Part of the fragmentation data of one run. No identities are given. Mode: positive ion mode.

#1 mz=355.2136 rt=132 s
mass/charge Intensity
355.215 0.14
313.207 0.03
295.194 1.00

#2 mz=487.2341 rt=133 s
mass/charge Intensity
487.234 1.00
470.393 0.01
470.256 0.01
469.242 0.01
446.122 0.03
446.096 0.01
431.163 0.01
430.100 0.01
427.279 0.01
427.252 0.01
427.207 0.01
307.192 0.01
281.069 0.17
235.108 0.26
217.097 0.15
197.011 0.01
179.003 0.01
151.051 0.04
149.035 0.01
135.117 0.01
133.041 0.01

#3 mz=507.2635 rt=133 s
mass/charge Intensity
507.263 0.75
490.222 0.74
489.431 0.13
489.366 0.02
489.332 0.03
471.414 0.11
471.341 0.11
466.332 0.09
466.312 0.02
447.252 0.04
447.197 0.05
447.109 0.12
437.176 0.04
434.162 0.79
433.160 0.02
433.147 0.07
378.092 0.61
377.089 0.20
339.230 0.62
324.323 0.03
322.033 0.12
321.024 0.12
291.159 0.03
283.170 1.00
175.114 0.02
148.022 0.02
147.118 0.03
147.023 0.09

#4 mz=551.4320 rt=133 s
mass/charge Intensity
551.433 0.67
534.287 0.30
534.192 0.05
439.139 0.03
383.190 0.02
313.210 0.02
295.193 1.00
237.165 0.02
133.063 0.02
120.089 0.04
119.086 0.07

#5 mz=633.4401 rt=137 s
mass/charge Intensity
633.448 1.00
616.174 0.51
615.171 0.02
615.146 0.01
573.418 0.04
571.171 0.08
560.151 0.01
557.160 0.03
555.143 0.03
534.294 0.01
498.146 0.05
355.280 0.01
102.127 0.02

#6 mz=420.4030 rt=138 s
mass/charge Intensity
420.404 0.56
405.227 0.07
403.304 0.27
403.230 0.03
403.146 0.06
402.220 0.05
385.349 0.09
385.314 0.07
385.299 0.05
385.270 0.03
379.165 0.16
367.338 0.08
360.189 0.07
355.086 0.03
343.054 0.05
339.298 0.07
325.039 0.25
321.208 0.06
313.004 0.17
297.016 0.07
294.993 0.04
236.101 0.04
194.054 0.03
171.138 1.00
149.024 0.05
88.114 0.74
88.077 0.04
84.083 0.03

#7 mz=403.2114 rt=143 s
mass/charge Intensity
403.211 1.00
386.306 0.01
362.244 0.06
362.226 0.01
361.205 0.02
343.205 0.07
343.144 0.01
339.211 0.02
321.208 0.44
320.191 0.03
123.040 0.01
88.113 0.01

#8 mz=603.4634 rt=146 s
mass/charge Intensity
603.464 1.00
567.394 0.07
339.223 0.03
321.208 0.92
101.114 0.02

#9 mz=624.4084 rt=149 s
mass/charge Intensity
624.410 1.00
607.430 0.11
607.304 0.06
589.477 0.06
564.296 0.06
562.322 0.11
520.264 0.07
504.321 0.24
465.238 0.03
59.065 0.18

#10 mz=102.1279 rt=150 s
mass/charge Intensity
102.130 1.00
74.100 0.07
72.084 0.02
60.084 0.21
60.048 0.47
58.069 0.10
57.073 0.01

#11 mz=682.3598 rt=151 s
mass/charge Intensity
682.359 1.00
637.299 0.23
622.335 0.01
622.178 0.01
581.242 0.10
525.177 0.02
469.125 0.01
337.022 0.01

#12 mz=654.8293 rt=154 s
mass/charge Intensity
638.304 1.00
637.301 0.75
582.243 0.32
581.239 0.40
526.181 0.08
525.177 0.11
469.117 0.02
393.085 0.04
337.022 0.04

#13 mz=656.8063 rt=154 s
mass/charge Intensity
656.807 0.18
654.330 0.08
648.296 0.03
640.309 0.42
639.308 1.00
638.304 0.08
637.301 0.88
616.173 0.10
584.248 0.15
583.245 0.34
582.242 0.10
581.240 0.36
527.186 0.08
526.188 0.04
525.181 0.08
469.125 0.02
393.082 0.02
337.019 0.03

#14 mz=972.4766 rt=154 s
mass/charge Intensity
972.473 0.21
655.330 0.03
654.327 0.29
638.305 0.13
637.301 1.00
581.239 0.16
525.179 0.02

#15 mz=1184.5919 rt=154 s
mass/charge Intensity
1184.588 0.47
637.306 0.05
548.295 0.14
531.272 1.00
411.178 0.03
397.198 0.05
119.086 0.03

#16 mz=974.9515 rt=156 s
mass/charge Intensity
974.951 0.60
966.440 0.04
660.287 0.08
659.284 0.78
655.329 0.04
654.329 0.18
640.309 0.04
639.309 0.06
638.304 0.17
637.302 1.00
582.240 0.02
581.237 0.14
525.176 0.03

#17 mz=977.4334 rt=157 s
mass/charge Intensity
977.430 0.73
660.287 0.09
659.283 1.00

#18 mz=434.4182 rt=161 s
mass/charge Intensity
434.419 0.99
417.341 0.03
417.260 0.03
417.238 0.02
417.223 0.13
417.168 0.04
417.146 0.10
399.331 0.05
399.319 0.05
399.271 0.02
393.269 0.09
392.243 0.02
381.310 0.04
371.090 0.02
361.179 0.05
353.321 0.06
351.206 0.09
349.197 0.13
345.298 0.08
327.281 0.06
100.113 0.09
93.070 0.04
88.113 1.00
88.078 0.03

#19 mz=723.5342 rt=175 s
mass/charge Intensity
723.536 1.00
715.542 0.01
715.028 0.11
687.386 0.01
616.150 0.01
540.394 0.01
532.414 0.01
482.368 0.01
465.343 0.03
407.297 0.05
349.255 0.03
291.215 0.02
270.705 0.02
233.171 0.07
175.130 0.04
117.092 0.05
115.077 0.01
59.052 0.02

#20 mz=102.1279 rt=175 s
mass/charge Intensity
102.130 1.00
74.098 0.08
72.084 0.02
60.085 0.18
60.048 0.55
58.068 0.11

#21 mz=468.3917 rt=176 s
mass/charge Intensity
468.388 1.00
451.408 0.03
451.358 0.14
450.322 0.02
433.368 0.06
433.343 0.02
415.366 0.05
415.345 0.03
409.328 0.02
405.379 0.05
397.344 0.01
296.320 0.02
295.323 0.01
283.175 0.39
279.226 0.01
239.138 0.01
195.125 0.03
177.111 0.05
133.084 0.09
89.061 0.06
88.113 0.03
85.028 0.01

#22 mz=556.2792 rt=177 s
mass/charge Intensity
539.460 0.05
539.414 0.10
539.251 1.00
539.137 0.04
521.142 0.03
483.187 0.09
431.098 0.03
373.095 0.30
372.098 0.07
371.225 0.31
371.100 0.09
357.063 0.21
356.069 0.06
297.083 0.03
283.047 0.07
268.993 0.04
266.997 0.02
253.125 0.04
231.076 0.09
225.060 0.09
223.063 0.04
209.028 0.02
207.029 0.04
177.111 0.04
175.015 0.06
159.080 0.17
133.086 0.08
89.061 0.04

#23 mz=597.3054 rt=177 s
mass/charge Intensity
597.303 1.00
580.529 0.04
579.492 0.28
562.487 0.20
561.475 0.06
561.317 0.04
544.460 0.03
543.465 0.02
537.280 0.23
473.194 0.03
455.168 0.07
455.138 0.11
455.122 0.07
405.381 0.02
403.201 0.05
319.228 0.03
317.272 0.08
293.253 0.01
281.253 0.08
184.082 0.02
171.098 0.02
125.133 0.01
59.067 0.01
59.062 0.02

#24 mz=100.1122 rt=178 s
mass/charge Intensity
100.114 0.86
83.088 0.80
59.061 0.02
58.070 0.04
55.058 1.00
53.041 0.05

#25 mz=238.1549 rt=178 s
mass/charge Intensity
238.155 1.00
221.156 0.34
221.135 0.11
221.109 0.28
220.131 0.07
203.130 0.10
196.145 0.42
196.117 0.15
196.107 0.10
193.157 0.20
179.078 0.06
179.047 0.03
178.098 0.19
155.083 0.26
154.099 0.22
154.056 0.23
137.035 0.14
136.928 0.11
127.079 0.08
88.114 0.18
84.083 0.17
67.052 0.04
59.052 0.22

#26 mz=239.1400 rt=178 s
mass/charge Intensity
239.137 1.00
222.157 0.03
222.140 0.07
197.140 0.10
197.115 0.04
197.101 0.12
197.090 0.09
170.081 0.11
169.100 0.08
163.076 0.26
156.082 0.03
155.091 0.10
155.057 0.08
155.041 0.03
154.083 0.14
153.063 0.04
152.069 0.05
138.020 0.04
128.033 0.05
127.089 0.02
127.084 0.02
127.049 0.10
119.088 0.02
110.025 0.07
105.036 0.14
97.074 0.01
84.079 0.09
59.052 0.03

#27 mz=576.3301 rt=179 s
mass/charge Intensity
576.328 0.77
535.238 0.03
531.270 1.00
411.182 0.06
397.197 0.08
307.115 0.05
263.130 0.09
243.102 0.02
237.159 0.02
133.065 0.03
119.085 0.30

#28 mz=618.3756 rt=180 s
mass/charge Intensity
618.373 1.00
616.389 0.01
559.177 0.12
545.277 0.03
545.146 0.01
538.723 0.01
531.300 0.01
531.270 0.12
517.352 0.01
498.142 0.01
435.175 0.08
435.154 0.02
397.205 0.02
379.105 0.02
338.230 0.01
337.240 0.01
229.000 0.01
219.176 0.01
183.041 0.01
161.131 0.01
119.085 0.02
88.113 0.34
88.079 0.03
74.099 0.01

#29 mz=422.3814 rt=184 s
mass/charge Intensity
422.382 0.56
405.356 1.00
405.309 0.03
405.225 0.03
404.353 0.08
387.326 0.12
381.261 0.03
381.185 0.23
359.309 0.02
340.204 0.10
339.201 0.07
327.042 0.07
324.226 0.04
323.225 0.15
314.998 0.07
270.982 0.02
223.156 0.04
223.131 0.02
195.122 0.32
177.114 0.04
151.095 0.02
133.087 0.09
89.061 0.07

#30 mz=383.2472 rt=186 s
mass/charge Intensity
383.249 0.25
341.236 0.02
323.224 1.00

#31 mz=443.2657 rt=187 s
mass/charge Intensity
443.264 0.39
383.245 0.26
341.236 0.04
323.225 1.00
309.209 0.24

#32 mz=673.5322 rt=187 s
mass/charge Intensity
673.529 0.67
613.502 0.08
389.261 0.07
367.280 0.15
329.241 1.00

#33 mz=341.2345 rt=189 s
mass/charge Intensity
324.302 0.02
324.282 0.03
323.224 1.00
152.065 0.03

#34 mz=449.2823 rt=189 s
mass/charge Intensity
449.284 0.58
389.260 0.30
367.281 1.00
315.231 0.05
307.249 0.11
137.022 0.03
104.994 0.07
59.064 0.04

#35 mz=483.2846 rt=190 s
mass/charge Intensity
483.283 1.00
466.376 0.02
465.270 0.02
465.240 0.02
442.294 0.01
442.238 0.02
442.196 0.02
423.243 0.03
382.260 0.07
382.229 0.02
371.198 0.11
367.281 0.09
341.210 0.03
324.225 0.03
323.225 0.10
297.134 0.03
165.040 0.01
113.096 0.48
95.085 0.04

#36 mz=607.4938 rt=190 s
mass/charge Intensity
607.491 0.77
341.235 0.04
323.224 1.00
301.133 0.02

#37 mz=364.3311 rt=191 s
mass/charge Intensity
364.330 0.18
347.302 0.77
346.307 0.05
329.295 1.00
328.293 0.06
327.293 0.05
323.223 0.39
311.201 0.02
273.267 0.05
272.265 0.03
255.258 0.19
254.256 0.06
253.251 0.07
236.245 0.03
95.087 0.02
85.102 0.03
71.089 0.03
57.075 0.03

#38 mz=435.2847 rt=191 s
mass/charge Intensity
435.283 1.00
399.333 0.03
389.369 0.02
375.318 0.01
372.105 0.01
367.276 0.06
362.201 0.01
309.273 0.03
305.243 0.06
289.254 0.03
239.142 0.02
183.040 0.06
165.030 0.12
127.015 0.10
109.010 0.01
109.003 0.05
57.072 0.01
55.058 0.01

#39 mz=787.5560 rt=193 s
mass/charge Intensity
787.560 1.00
727.531 0.27
667.520 0.06
653.502 0.09
635.495 0.05
503.197 0.06
443.264 0.96
383.247 0.08
309.209 0.19
184.072 0.04

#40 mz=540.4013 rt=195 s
mass/charge Intensity
540.398 1.00
523.433 0.60
523.121 0.03
523.094 0.10
505.425 0.44
505.229 0.06
505.080 0.02
489.053 0.08
487.402 0.13
487.218 0.08
480.219 0.03
469.399 0.07
459.422 0.03
445.399 0.03
444.259 0.03
400.981 0.11
372.969 0.04
371.287 0.03
341.015 0.02
327.292 0.04
327.203 0.06
307.023 0.04
251.199 0.12
243.200 0.06
225.185 0.07
207.174 0.06
189.168 0.02
88.113 0.39

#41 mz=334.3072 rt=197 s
mass/charge Intensity
317.303 1.00
317.273 0.08
317.195 0.10
299.254 0.35
299.216 0.08
299.164 0.15
233.094 0.04
127.083 0.03
119.080 0.03
109.103 0.06
107.083 0.03
107.074 0.10
89.061 0.04
71.088 0.05
57.072 0.03

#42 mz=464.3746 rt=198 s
mass/charge Intensity
464.369 1.00
447.357 0.04
447.269 0.06
447.126 0.02
447.099 0.15
429.381 0.10
429.322 0.03
429.094 0.17
405.224 0.06
343.012 0.08
223.062 0.14
171.135 0.03
149.018 0.02
88.113 0.08
74.099 0.70

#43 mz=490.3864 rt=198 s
mass/charge Intensity
490.384 1.00
473.340 0.03
473.278 0.03
455.367 0.04
455.332 0.22
313.271 0.13
143.069 0.01
111.046 0.03
101.057 0.02
100.113 0.51
83.086 0.04
55.066 0.02

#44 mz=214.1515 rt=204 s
mass/charge Intensity
197.128 1.00
197.101 0.05
172.989 0.16
155.082 0.25
154.982 0.06
137.075 0.06
131.081 0.06
130.099 0.07
128.090 0.06
127.090 0.30
127.037 0.04
113.036 0.30
111.082 0.03
85.041 0.24
57.072 0.03

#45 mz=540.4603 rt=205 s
mass/charge Intensity
540.456 0.94
523.431 1.00
523.403 0.04
505.422 0.32
487.421 0.17
377.386 0.06
327.206 0.09
281.243 0.09
263.236 0.09
251.209 0.07
251.201 0.05
245.226 0.05
243.196 0.94
225.185 0.84
207.174 0.61
197.189 0.09
189.164 0.29
179.180 0.25
149.128 0.03
137.096 0.03
135.119 0.05
133.103 0.04
123.119 0.11
121.100 0.06
109.101 0.14
107.089 0.03
97.105 0.03
95.087 0.03

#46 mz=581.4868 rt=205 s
mass/charge Intensity
581.485 1.00
579.585 0.03
527.471 0.01
525.378 0.04
494.315 0.01
59.064 0.10

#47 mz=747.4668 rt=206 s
mass/charge Intensity
747.466 0.54
730.435 0.21
730.402 0.02
674.378 0.41
618.315 1.00
616.165 0.03
614.187 0.02
600.304 0.08
562.253 0.31
544.242 0.04
506.192 0.33
456.205 0.04
438.198 0.11
400.146 0.06
382.141 0.06
294.110 0.04
276.097 0.13
219.176 0.03
177.093 0.03

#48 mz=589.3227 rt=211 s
mass/charge Intensity
589.323 1.00
572.337 0.04
551.406 0.01
529.411 0.01
529.175 0.01
529.106 0.02
527.809 0.01
486.731 0.01
483.193 0.01
477.169 0.01
441.158 0.01
299.251 0.01
299.163 0.01
119.088 0.01
104.111 0.01
59.063 0.12

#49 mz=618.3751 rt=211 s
mass/charge Intensity
618.376 1.00
616.184 0.04
577.202 0.02
559.170 0.32
558.173 0.07
557.152 0.03
545.153 0.02
531.261 0.03
500.152 0.04
499.162 0.02
499.141 0.02
441.324 0.03
397.199 0.03
88.114 0.18

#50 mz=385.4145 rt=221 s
mass/charge Intensity
385.412 0.21
368.391 0.05
368.328 0.05
368.259 0.05
367.324 0.02
350.344 0.03
350.318 0.02
340.263 0.02
324.323 0.05
298.306 0.04
173.090 0.02
133.105 0.03
88.114 1.00
88.079 0.03
59.061 0.04

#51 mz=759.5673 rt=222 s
mass/charge Intensity
759.568 1.00
751.077 0.01
751.044 0.01
742.434 0.02
686.375 0.02
630.316 0.01
598.456 0.01
524.276 0.06
523.373 0.01
468.222 0.01
421.324 0.01
346.173 0.01
305.234 0.01
277.714 0.01
247.195 0.01
233.172 0.01
220.093 0.01
219.173 0.06
217.159 0.01
189.149 0.01
185.073 0.02
184.073 0.09
131.108 0.03
73.065 0.01

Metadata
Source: Homo sapiens
Clinical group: control (non-SIDS death)
Method: positive mode
Material: postmortem serum
Dataset: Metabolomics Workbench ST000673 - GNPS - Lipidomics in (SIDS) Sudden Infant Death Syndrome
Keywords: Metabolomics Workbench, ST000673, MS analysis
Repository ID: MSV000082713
